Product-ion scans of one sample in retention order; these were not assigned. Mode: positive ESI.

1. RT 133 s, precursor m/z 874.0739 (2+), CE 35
vs (over 60%) | 338.0513,340.0479
s (25 to 60%) | 179.0410,285.0475,287.0452,339.0499,365.5517,446.0561,472.5577,473.5557

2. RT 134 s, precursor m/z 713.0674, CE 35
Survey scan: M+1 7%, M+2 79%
vs (over 60%) | 177.0442,179.0413
s (25 to 60%) | 285.0481,338.0516,340.0486
m (5 to 25%) | 181.0383,283.0511,287.0452,336.0547,342.0457

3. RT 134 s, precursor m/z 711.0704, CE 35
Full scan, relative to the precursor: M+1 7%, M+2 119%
vs (over 60%) | 177.0441,283.0510,285.0481
s (25 to 60%) | 88.0641,179.0412,338.0515
m (5 to 25%) | 71.0375,287.0451,336.0545,340.0486

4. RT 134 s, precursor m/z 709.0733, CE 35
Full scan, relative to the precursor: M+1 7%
vs (over 60%) | 177.0442,283.0510,285.0481
s (25 to 60%) | 88.0641,336.0546,338.0515
m (5 to 25%) | 71.0375,179.0413,230.0476,391.0542

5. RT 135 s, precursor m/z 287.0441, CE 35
vs (over 60%) | 52.4254,53.4365,53.8470,63.7949,121.7592,182.4273,194.2592,221.7251,223.9845

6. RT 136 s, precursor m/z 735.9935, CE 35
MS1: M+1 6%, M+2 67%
vs (over 60%) | 108.9934,307.9746
s (25 to 60%) | 91.9668,110.9905,197.9735,199.9706,305.9775,358.9810,360.9781,362.9744

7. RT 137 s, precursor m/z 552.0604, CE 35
vs (over 60%) | 55.9895,58.0691,87.9743,223.0069,453.2899,485.1971

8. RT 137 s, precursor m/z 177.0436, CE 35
vs (over 60%) | 57.9504,74.9635,136.0623,149.9776,149.9959,150.0037,164.0415
s (25 to 60%) | 100.8902

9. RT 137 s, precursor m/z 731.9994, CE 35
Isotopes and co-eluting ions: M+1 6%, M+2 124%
vs (over 60%) | 108.9935,305.9772,358.9806
s (25 to 60%) | 91.9669,197.9737,199.9705,303.9802
m (5 to 25%) | 307.9746,356.9842,360.9775

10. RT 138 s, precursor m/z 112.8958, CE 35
vs (over 60%) | 112.8961
s (25 to 60%) | 52.9458,92.3475
m (5 to 25%) | 53.3251,55.0954,59.3850,77.3860,79.3155

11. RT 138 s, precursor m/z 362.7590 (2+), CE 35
vs (over 60%) | 102.0918,362.7605
m (5 to 25%) | 58.0656,81.0704,84.0812,123.1174,140.1438,145.0499,202.1080,541.3513

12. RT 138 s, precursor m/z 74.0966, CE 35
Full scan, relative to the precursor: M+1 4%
vs (over 60%) | 74.0969
w (up to 5%) | 51.2225

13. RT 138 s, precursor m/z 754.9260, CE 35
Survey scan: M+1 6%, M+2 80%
vs (over 60%) | 112.8962,129.9228,218.9029,220.8997,326.9069,379.9102,381.9073
s (25 to 60%) | 273.9031,324.9102,328.9037

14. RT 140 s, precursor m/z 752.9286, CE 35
vs (over 60%) | 112.8960,129.9228
s (25 to 60%) | 184.0916,200.8216,218.9035,220.8998,326.9080,379.9109,501.2252,569.1390

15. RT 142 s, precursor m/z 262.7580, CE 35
vs (over 60%) | 112.8962
s (25 to 60%) | 114.8935
m (5 to 25%) | 59.0495
w (up to 5%) | 52.0101,58.0654,71.9417,117.9076,125.1638,163.1682,225.0064

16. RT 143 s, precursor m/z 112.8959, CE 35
vs (over 60%) | 112.8961
s (25 to 60%) | 72.1074,78.9708

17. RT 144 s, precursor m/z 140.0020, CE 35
vs (over 60%) | 69.0339,105.0356,109.0128,131.9746

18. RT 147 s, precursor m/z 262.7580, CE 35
vs (over 60%) | 112.8963
s (25 to 60%) | 114.8937
m (5 to 25%) | 59.0494,69.9962,87.0298,88.0143,146.8495,180.9905,216.1146

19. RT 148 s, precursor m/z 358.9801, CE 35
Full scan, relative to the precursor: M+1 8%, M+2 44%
vs (over 60%) | 114.8936,116.0534
s (25 to 60%) | 88.0220,358.9810
m (5 to 25%) | 59.9905,88.0675,112.8963,149.9775,149.9953,229.9734

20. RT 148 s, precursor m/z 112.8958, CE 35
vs (over 60%) | 112.8960
s (25 to 60%) | 71.5458,84.0811,89.6243

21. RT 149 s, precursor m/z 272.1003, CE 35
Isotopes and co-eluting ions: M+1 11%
vs (over 60%) | 136.0624
w (up to 5%) | 137.0463

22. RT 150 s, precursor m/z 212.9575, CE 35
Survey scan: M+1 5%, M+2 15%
vs (over 60%) | 66.0346,70.8845,212.9585
s (25 to 60%) | 74.1060

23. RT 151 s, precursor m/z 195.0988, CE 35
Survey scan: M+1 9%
vs (over 60%) | 59.0607

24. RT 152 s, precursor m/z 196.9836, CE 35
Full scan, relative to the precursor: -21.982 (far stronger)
vs (over 60%) | 59.0606
s (25 to 60%) | 60.0641,183.2159
m (5 to 25%) | 58.0016,66.9617,133.9111

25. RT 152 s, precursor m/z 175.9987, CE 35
vs (over 60%) | 173.5477
s (25 to 60%) | 56.5833,63.5886,69.0229,78.2401,93.2034,97.6034,103.4841,122.4026,122.8065

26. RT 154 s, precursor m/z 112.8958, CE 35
vs (over 60%) | 112.8961
s (25 to 60%) | 97.0118

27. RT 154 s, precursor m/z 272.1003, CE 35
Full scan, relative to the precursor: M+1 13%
vs (over 60%) | 136.0624
m (5 to 25%) | 137.0464

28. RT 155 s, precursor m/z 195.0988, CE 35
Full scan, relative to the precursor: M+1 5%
vs (over 60%) | 59.0608

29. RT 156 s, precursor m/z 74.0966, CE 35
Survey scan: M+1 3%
vs (over 60%) | 74.0968
m (5 to 25%) | 51.3411,51.4224,62.1360,71.9109

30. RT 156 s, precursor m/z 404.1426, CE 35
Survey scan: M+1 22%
vs (over 60%) | 136.0623
s (25 to 60%) | 268.1050

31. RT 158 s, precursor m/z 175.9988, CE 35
vs (over 60%) | 61.9717,67.5196,98.0540,103.1131,173.5336

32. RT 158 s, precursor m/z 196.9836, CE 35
vs (over 60%) | 59.0608
m (5 to 25%) | 60.0640,62.0875,149.9702,149.9808,166.9115,194.7818

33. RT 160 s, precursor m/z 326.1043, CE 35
vs (over 60%) | 152.0574
w (up to 5%) | 135.0308

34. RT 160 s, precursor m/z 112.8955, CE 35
vs (over 60%) | 55.3663,55.5280,62.0017,70.2404,79.5525,92.2165,108.4134,112.8962

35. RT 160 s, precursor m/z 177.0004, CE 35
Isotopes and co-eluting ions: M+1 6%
vs (over 60%) | 52.0318,57.0776,137.9707,149.9739,149.9952,158.8147

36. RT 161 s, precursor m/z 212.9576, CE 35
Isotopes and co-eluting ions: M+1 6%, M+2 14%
vs (over 60%) | 58.0654,212.9577
s (25 to 60%) | 69.9056,179.7984

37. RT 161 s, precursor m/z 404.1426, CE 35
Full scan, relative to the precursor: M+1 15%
vs (over 60%) | 136.0623
s (25 to 60%) | 268.1049

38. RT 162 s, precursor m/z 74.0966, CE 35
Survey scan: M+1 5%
vs (over 60%) | 74.0968
m (5 to 25%) | 63.0872
w (up to 5%) | 57.9797,67.5288

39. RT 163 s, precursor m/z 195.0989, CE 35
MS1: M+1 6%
vs (over 60%) | 59.0607

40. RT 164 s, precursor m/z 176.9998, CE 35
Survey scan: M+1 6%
vs (over 60%) | 52.1371,52.4985,53.2575,54.4320,56.8051,72.0631,83.1305,113.1823,156.5291,174.6941

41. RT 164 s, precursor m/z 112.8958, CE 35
vs (over 60%) | 112.8959
s (25 to 60%) | 50.3424,56.1787,58.3228,66.8179,69.6006,76.3357,76.5787,85.5629

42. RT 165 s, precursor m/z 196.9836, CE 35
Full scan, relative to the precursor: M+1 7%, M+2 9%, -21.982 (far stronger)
vs (over 60%) | 59.0607
s (25 to 60%) | 57.9822,60.0640,149.9751

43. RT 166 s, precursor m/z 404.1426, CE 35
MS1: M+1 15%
vs (over 60%) | 136.0624
s (25 to 60%) | 268.1050

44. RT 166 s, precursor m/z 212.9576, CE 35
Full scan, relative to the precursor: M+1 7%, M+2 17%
vs (over 60%) | 173.5466
s (25 to 60%) | 55.9932,56.5550,57.9659,68.1473,83.6858,98.8028,101.7587,200.8035

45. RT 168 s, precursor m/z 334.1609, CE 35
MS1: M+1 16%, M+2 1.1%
vs (over 60%) | 59.0608
m (5 to 25%) | 112.8963

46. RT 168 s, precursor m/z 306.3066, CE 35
vs (over 60%) | 219.1752,306.3081
s (25 to 60%) | 57.0701,57.9777,92.0580,112.8964,114.8934,118.0864,138.9333

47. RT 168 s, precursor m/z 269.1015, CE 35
vs (over 60%) | 136.0624,137.0655
m (5 to 25%) | 137.0592

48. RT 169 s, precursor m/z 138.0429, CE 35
vs (over 60%) | 96.0447,110.0352,119.0355,120.0389,138.0433
s (25 to 60%) | 55.0293,82.0402,94.0404,95.0437,111.0386

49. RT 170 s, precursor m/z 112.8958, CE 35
vs (over 60%) | 112.8965
s (25 to 60%) | 53.6345,54.5927,55.6852,55.7636,70.5706,75.9593,78.3035,98.4722

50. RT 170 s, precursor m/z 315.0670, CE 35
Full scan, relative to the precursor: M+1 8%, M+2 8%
vs (over 60%) | 315.0684
m (5 to 25%) | 102.0918,134.8491,305.9594

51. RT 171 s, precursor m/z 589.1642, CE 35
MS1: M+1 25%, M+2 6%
vs (over 60%) | 314.0649

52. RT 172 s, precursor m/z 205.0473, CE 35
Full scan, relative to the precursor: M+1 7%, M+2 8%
vs (over 60%) | 63.1557,69.0158,74.3401,82.7984,98.6303,174.1203

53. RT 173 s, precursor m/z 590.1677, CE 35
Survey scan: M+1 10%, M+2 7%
vs (over 60%) | 314.0649,315.0683

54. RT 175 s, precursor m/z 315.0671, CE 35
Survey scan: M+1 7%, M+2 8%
vs (over 60%) | 315.0685
m (5 to 25%) | 55.0429,57.9835,143.9116

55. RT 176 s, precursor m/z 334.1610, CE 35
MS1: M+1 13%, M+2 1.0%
vs (over 60%) | 59.0608
m (5 to 25%) | 112.8962

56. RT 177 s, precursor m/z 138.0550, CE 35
vs (over 60%) | 56.0134,96.0449
s (25 to 60%) | 66.0821,91.0374

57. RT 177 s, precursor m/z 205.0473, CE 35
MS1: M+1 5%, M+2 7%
vs (over 60%) | 55.0333,64.9481,122.0378,146.9409

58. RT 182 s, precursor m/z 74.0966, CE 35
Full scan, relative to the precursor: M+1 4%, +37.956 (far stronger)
vs (over 60%) | 74.0969
m (5 to 25%) | 61.0055

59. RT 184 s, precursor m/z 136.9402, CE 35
vs (over 60%) | 110.0352,119.0355
s (25 to 60%) | 81.0701,82.0402,94.0404,122.0420

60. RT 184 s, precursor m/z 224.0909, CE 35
vs (over 60%) | 112.0512,113.0543
m (5 to 25%) | 113.0479
w (up to 5%) | 95.0245

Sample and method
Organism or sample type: Vibrio cholerae
MS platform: Thermo Fusion Orbitrap
Study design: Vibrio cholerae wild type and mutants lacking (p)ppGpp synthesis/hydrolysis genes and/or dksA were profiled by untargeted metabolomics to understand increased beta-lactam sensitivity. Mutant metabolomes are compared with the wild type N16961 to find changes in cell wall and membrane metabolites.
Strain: N16961 background
Method: hilic pos
Material: bacterial cells
Run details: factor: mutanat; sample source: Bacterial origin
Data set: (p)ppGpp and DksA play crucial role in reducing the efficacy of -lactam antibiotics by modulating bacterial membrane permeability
